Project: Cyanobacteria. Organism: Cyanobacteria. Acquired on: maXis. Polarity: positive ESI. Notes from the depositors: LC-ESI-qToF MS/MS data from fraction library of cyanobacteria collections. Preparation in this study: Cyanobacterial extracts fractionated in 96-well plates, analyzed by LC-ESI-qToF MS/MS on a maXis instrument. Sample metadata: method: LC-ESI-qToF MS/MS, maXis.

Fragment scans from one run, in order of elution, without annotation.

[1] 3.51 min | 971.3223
949.8112[10]; 605.2813[10]; 595.1077[10]; 526.1609[10]; 519.2247[20]; 518.2595[11]; 516.2563[11]; 515.2584[12]; 500.2556[11]; 499.2475[13]; 498.2505[35]; 497.2477[100]; 494.2252[14]; 493.2848[11]; 479.2754[13]; 462.2531[10]; 458.1084[11]; 450.2296[9]; 436.2716[9]; 354.1593[9]; 347.1692[10]; 346.9579[12]; 297.2170[10]; 273.2198[14]; 244.9902[10]; 224.0223[16]; 223.0179[41]; 197.0498[10]

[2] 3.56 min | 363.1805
346.2414[16]; 345.2408[100]; 343.2354[7]; 342.1230[7]; 330.2625[8]; 309.2170[12]; 304.8997[7]; 299.2294[7]; 257.2327[7]; 241.1588[8]; 239.1852[8]; 232.2093[8]; 231.2072[12]; 229.1909[9]; 217.2041[9]; 191.1775[14]; 181.0842[10]; 177.1394[7]; 175.1442[13]; 173.0923[7]; 151.0807[7]; 137.0978[8]; 135.1131[11]; 121.0989[11]; 119.0852[7]; 115.0398[9]; 109.0990[8]; 95.0822[7]

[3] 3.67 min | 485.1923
483.2704[57]; 482.2623[51]; 469.2463[49]; 468.2832[47]; 467.2764[100]; 465.2148[43]; 451.2629[31]; 449.2228[33]; 444.2390[90]; 443.2320[38]; 441.2545[77]; 424.3233[35]; 424.2916[37]; 423.2823[61]; 409.2754[31]; 385.1681[32]; 357.1732[31]; 295.1717[33]; 276.2414[38]; 275.2308[48]; 273.2217[65]; 205.1253[31]; 201.1662[31]; 196.0821[34]; 173.1320[72]; 166.0889[32]; 151.0762[30]; 149.0583[55]

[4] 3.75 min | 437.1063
435.3247[100]; 435.1919[81]; 434.2823[62]; 429.1402[94]; 422.2636[63]; 417.2591[75]; 404.1243[71]; 381.2350[67]; 358.3546[68]; 350.8905[71]; 348.0932[70]; 332.1714[65]; 331.2473[68]; 321.1348[65]; 319.1304[71]; 283.9836[67]; 247.0470[71]; 232.9945[60]; 199.1532[67]; 199.0605[63]; 192.9792[67]; 187.1500[76]; 177.1210[67]; 175.0931[62]; 173.0925[60]; 168.0666[68]; 128.1149[75]; 123.1141[75]

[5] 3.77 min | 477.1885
475.2659[31]; 461.2823[27]; 460.2729[54]; 459.2729[100]; 458.2528[38]; 457.2518[37]; 442.2633[30]; 441.2607[56]; 437.2261[17]; 433.2492[19]; 423.2460[13]; 399.2529[13]; 397.2779[14]; 363.1797[12]; 311.2399[14]; 275.2365[27]; 273.2222[20]; 257.2220[14]; 253.1068[15]; 201.1633[14]; 189.1617[14]; 188.1511[14]; 187.1459[33]; 175.1445[14]; 167.0334[14]; 133.0984[14]; 109.0998[19]; 91.0533[14]

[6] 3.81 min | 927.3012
925.4905[7]; 923.3235[7]; 922.9968[12]; 854.3046[8]; 833.7081[8]; 810.6188[8]; 674.0939[7]; 653.7452[8]; 645.8478[7]; 521.2524[9]; 519.2518[13]; 511.2574[7]; 497.2987[9]; 484.2598[9]; 483.2575[14]; 480.2179[7]; 477.2804[9]; 459.2814[7]; 445.1616[7]; 440.1958[7]; 439.1877[18]; 438.1965[27]; 437.1933[100]; 416.0924[8]; 254.1218[8]; 235.1990[7]; 206.1640[7]; 175.9871[8]

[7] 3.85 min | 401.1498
383.2174[38]; 380.9814[9]; 362.2384[15]; 361.2354[100]; 354.1559[9]; 350.2238[9]; 344.2273[16]; 343.2232[40]; 326.2184[16]; 325.2152[15]; 322.3664[8]; 317.2075[9]; 297.0642[8]; 287.1614[9]; 281.1626[9]; 261.1479[8]; 259.1772[8]; 211.1101[9]; 189.1648[9]; 189.1234[9]; 175.1459[11]; 173.1345[9]; 147.1200[18]; 135.1179[10]; 135.0820[8]; 121.0639[9]; 113.0967[10]; 109.1077[9]

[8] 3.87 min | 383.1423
381.2005[100]; 363.2425[23]; 363.1504[31]; 361.2569[33]; 361.1208[30]; 360.1497[27]; 359.2477[30]; 359.1648[33]; 357.6768[28]; 350.1342[21]; 349.1408[22]; 347.1953[26]; 345.2390[50]; 344.2271[70]; 338.1454[32]; 316.1797[28]; 307.2184[21]; 302.0991[29]; 301.1487[28]; 273.2462[35]; 273.2166[33]; 248.1397[25]; 211.0636[22]; 201.1208[24]; 200.8612[23]; 186.1451[30]; 172.0913[27]; 131.0685[30]

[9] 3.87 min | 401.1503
384.2190[10]; 383.2167[18]; 364.1787[8]; 362.2377[14]; 361.2354[100]; 344.2233[19]; 343.2221[24]; 328.2013[7]; 319.2121[11]; 315.2040[7]; 303.1849[9]; 273.2528[8]; 249.1563[12]; 248.1522[8]; 238.1679[9]; 235.1436[9]; 231.1333[7]; 223.0971[8]; 201.1281[10]; 197.1337[14]; 183.1079[8]; 175.1457[19]; 174.1350[7]; 161.1343[9]; 159.1116[7]; 135.1132[8]; 121.1010[13]; 105.0698[12]

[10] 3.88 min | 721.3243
389.2631[10]; 387.1422[14]; 363.2338[10]; 362.2387[54]; 361.3030[11]; 361.2355[100]; 359.1105[14]; 344.2320[14]; 343.2236[41]; 325.3561[12]; 325.2233[11]; 323.0703[11]; 317.2492[11]; 317.2150[11]; 293.0479[10]; 280.2104[11]; 279.2054[10]; 256.2139[14]; 247.2049[24]; 223.1298[11]; 215.1797[12]; 201.1631[15]; 173.1303[18]; 166.1374[10]; 161.1292[16]; 133.0957[10]; 131.1004[11]; 125.0968[11]

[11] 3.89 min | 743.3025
741.3105[7]; 610.7670[9]; 564.7593[7]; 560.7565[9]; 560.3325[9]; 433.1519[8]; 417.2005[8]; 414.2591[7]; 413.2567[33]; 403.2527[7]; 402.2275[8]; 401.2268[29]; 387.2127[7]; 386.1836[7]; 384.2225[29]; 383.2198[100]; 381.1944[14]; 378.2556[7]; 365.1515[8]; 362.2523[7]; 346.7024[7]; 331.1892[7]; 327.1388[7]; 301.1453[9]; 273.2191[7]; 271.0273[9]; 247.0157[7]; 158.9610[7]

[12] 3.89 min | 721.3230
707.3023[9]; 678.2423[9]; 677.2943[9]; 560.3231[9]; 555.2336[9]; 457.2657[9]; 429.2267[10]; 390.2728[10]; 362.2364[28]; 361.2359[100]; 344.2392[13]; 343.2274[22]; 327.1712[9]; 318.2210[10]; 303.1938[15]; 301.2133[12]; 285.1819[10]; 279.1589[11]; 273.2173[9]; 251.1412[9]; 243.1376[13]; 229.2013[8]; 219.1441[12]; 216.0768[9]; 215.1068[9]; 190.1645[11]; 187.1445[9]; 185.1415[10]
